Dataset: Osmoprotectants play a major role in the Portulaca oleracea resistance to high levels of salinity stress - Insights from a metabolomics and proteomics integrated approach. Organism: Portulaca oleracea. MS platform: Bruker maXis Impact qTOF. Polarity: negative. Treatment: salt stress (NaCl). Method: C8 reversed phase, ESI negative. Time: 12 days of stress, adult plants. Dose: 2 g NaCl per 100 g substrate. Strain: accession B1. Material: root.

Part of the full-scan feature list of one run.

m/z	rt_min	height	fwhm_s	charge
355.2	11.19	1.1e3	5	-
325.2	11.21	6.6e2	4	-
175.0	11.25	6.5e2	11	-
235.9	11.27	8.0e2	30	-
190.9	11.41	7.2e2	6	-
242.2	11.61	3.1e3	5	1
190.9	11.61	6.0e2	5	-
235.9	11.66	9.2e2	6	-
235.9	11.91	9.5e2	28	-
190.9	11.92	9.0e2	20	-
146.9	11.92	6.2e2	3	-
175.0	12.02	5.8e2	12	-
311.2	12.08	6.2e2	5	-
190.9	12.21	6.1e2	4	-
235.9	12.29	1.0e3	16	-
311.2	12.29	6.4e2	5	-
175.0	12.36	7.6e2	12	-
190.9	12.42	8.0e2	7	-
297.2	12.44	2.0e3	23	-
235.9	12.50	9.6e2	4	-
146.9	12.56	6.2e2	2	-
115.9	12.59	5.8e2	3	-
235.9	12.60	7.6e2	5	-
190.9	12.61	8.0e2	7	-
146.9	12.62	5.3e2	2	-
175.0	12.63	7.2e2	9	-
235.9	12.69	8.8e2	9	-
190.9	12.72	8.1e2	4	-
339.2	12.73	6.8e2	6	-
326.2	12.79	6.4e2	3	-
190.9	13.01	8.6e2	26	-
297.2	13.20	6.4e2	3	-
461.1	13.22	6.2e2	3	-
389.1	13.24	2.2e3	5	-
233.2	13.24	7.0e2	4	-
321.1	13.24	3.7e4	4	1
421.1	13.24	8.0e2	3	-
277.1	13.25	6.4e3	4	1
190.9	13.32	6.8e2	3	-
297.2	13.35	8.8e2	6	-
190.9	13.46	7.4e2	12	-
312.2	13.46	6.3e2	3	-
277.1	13.60	1.4e3	6	-
309.2	13.60	1.2e3	20	-
149.0	13.60	7.3e2	4	-
249.2	13.60	5.5e2	3	-
321.1	13.61	2.9e4	4	1
389.1	13.61	1.7e3	5	-
297.2	13.66	8.8e2	15	-
89.0	13.76	6.7e2	2	-
192.9	13.81	5.5e2	3	-
90.9	13.81	6.1e2	5	-
114.9	13.82	5.8e2	3	-
297.2	13.92	8.6e2	12	-
190.9	13.93	8.1e2	3	-
379.2	13.96	1.2e3	25	-
311.2	13.98	2.1e4	56	-
114.9	14.00	6.5e2	4	-
90.9	14.01	7.2e2	14	-
312.2	14.05	3.5e3	25	-
192.9	14.06	8.9e2	19	-
313.2	14.07	1.0e3	29	-
297.2	14.07	8.1e2	10	-
114.9	14.10	7.0e2	8	-
216.9	14.12	7.0e2	5	-
427.1	14.18	1.1e3	7	-
462.1	14.18	9.0e2	8	-
411.1	14.20	1.6e3	8	-
233.2	14.21	6.6e2	2	-
461.1	14.21	1.7e3	10	-
321.1	14.22	2.5e5	6	1
421.1	14.22	8.8e3	5	1
277.1	14.22	7.7e4	5	1
665.3	14.22	3.0e3	4	1
121.0	14.23	1.1e3	7	-
389.1	14.24	1.5e3	8	-
89.0	14.30	5.8e2	4	-
146.9	14.42	8.5e2	7	-
132.9	14.42	6.8e2	8	-
379.2	14.51	1.1e3	37	-
313.2	14.53	9.8e2	29	-
146.9	14.58	8.8e2	10	-
90.9	14.60	1.2e3	46	-
184.9	14.64	7.0e2	4	-
359.1	14.65	8.4e2	3	-
291.2	14.67	3.1e3	7	-
118.9	14.68	7.8e2	3	-
100.9	14.75	7.2e2	4	-
192.9	14.77	1.2e3	30	-
146.9	14.78	8.5e2	10	-
184.9	14.79	7.2e2	7	-
216.9	14.80	5.9e2	9	-
407.2	14.82	6.2e2	8	-
322.1	14.82	1.0e3	5	-
353.2	14.83	9.6e2	12	-
247.2	14.84	6.2e2	4	-
326.2	14.85	7.8e2	9	-
216.9	14.87	7.6e2	4	-
277.1	14.88	2.9e3	9	-
353.2	14.91	8.6e2	3	-
379.2	14.91	5.8e2	2	-
184.9	14.93	7.2e2	7	-
100.9	14.93	7.0e2	3	-
341.2	14.93	5.4e2	3	-
146.9	14.94	5.0e2	2	-
407.2	14.94	6.8e2	4	-
453.1	14.98	5.3e2	4	-
389.1	14.98	5.6e2	4	-
305.2	14.99	3.7e4	6	1
445.1	14.99	1.1e3	8	-
261.2	14.99	8.1e2	3	-
373.2	15.00	5.1e3	7	1
256.8	15.06	7.0e2	5	-
145.9	15.13	6.3e2	4	-
184.9	15.14	7.2e2	6	-
114.9	15.19	1.3e3	71	-
319.2	15.23	2.5e3	8	-
299.3	15.24	1.0e3	8	-
367.2	15.24	6.4e2	4	-
184.9	15.25	6.4e2	3	-
117.9	15.25	2.3e3	61	-
434.3	15.29	7.5e2	2	-
116.9	15.35	2.3e4	88	-
121.0	15.35	6.7e2	3	-
341.2	15.37	6.1e2	6	-
118.9	15.38	8.7e2	20	-
393.2	15.39	7.1e2	4	-
184.9	15.41	8.5e2	11	-
118.9	15.45	7.2e2	5	-
339.2	15.47	9.5e3	133	-
212.9	15.52	7.1e2	3	-
99.9	15.53	9.4e3	62	-
100.9	15.55	2.1e3	37	-
379.2	15.55	6.5e2	3	-
200.9	15.58	7.5e2	14	-
144.9	15.60	7.8e3	74	-
184.9	15.61	6.3e2	3	-
340.2	15.62	2.1e3	71	-
103.0	15.62	7.3e2	3	-
265.1	15.63	6.2e2	8	-
434.3	15.64	7.5e2	7	-
200.9	15.66	8.1e2	2	-
115.9	15.67	5.0e4	68	-
184.9	15.67	5.4e2	2	-
407.2	15.68	1.4e3	69	-
212.9	15.68	6.3e2	8	-
312.8	15.69	9.0e2	17	-
113.9	15.70	1.9e3	48	-
434.3	15.70	7.6e2	2	-
132.9	15.74	2.6e3	62	-
160.9	15.74	8.3e2	23	-
103.0	15.76	6.6e2	3	-
459.3	15.76	6.5e2	2	-
212.9	15.77	8.2e2	4	-
341.2	15.77	5.9e2	2	-
409.2	15.78	1.1e3	3	-
379.2	15.78	8.6e2	7	-
455.3	15.79	9.3e2	4	-
459.3	15.85	7.9e2	5	-
121.0	15.87	7.2e2	11	-
157.0	15.88	6.1e2	3	-
160.9	15.90	5.8e2	6	-
312.8	15.91	6.2e2	5	-
157.0	15.93	6.3e2	4	-
212.9	15.94	9.2e2	11	-
145.9	15.95	1.1e3	79	-
103.0	15.99	7.2e2	6	-
265.1	16.00	7.4e2	6	-
397.2	16.00	1.2e3	10	-
89.0	16.01	3.3e3	90	-
361.2	16.01	5.4e2	3	-
157.0	16.03	7.6e2	5	-
341.2	16.04	6.4e2	5	-
501.2	16.06	6.5e2	2	-
421.2	16.12	2.4e3	18	-
293.2	16.14	5.8e3	18	-
265.1	16.16	8.0e2	18	-
361.2	16.16	7.9e2	10	-
294.2	16.17	1.2e3	21	-
160.9	16.22	6.8e2	2	-
322.1	16.24	1.1e3	120	-
323.2	16.25	1.0e3	15	-
103.0	16.28	7.2e2	17	-
367.3	16.29	9.5e2	5	-
160.9	16.30	5.9e2	4	-
316.9	16.31	8.1e2	8	-
212.9	16.36	5.1e2	2	-
103.0	16.39	9.0e2	3	-
165.0	16.44	1.1e3	50	-
379.2	16.44	1.0e3	45	-
103.0	16.44	8.8e2	10	-
341.2	16.45	7.1e2	3	-
501.2	16.45	6.9e2	7	-
316.9	16.46	6.8e2	5	-
181.0	16.49	1.2e3	38	-
491.2	16.55	5.6e2	2	-
433.3	16.59	2.7e4	4	-
501.2	16.65	9.3e3	6	-
121.0	16.66	1.0e3	48	-
117.9	16.66	7.0e2	5	-
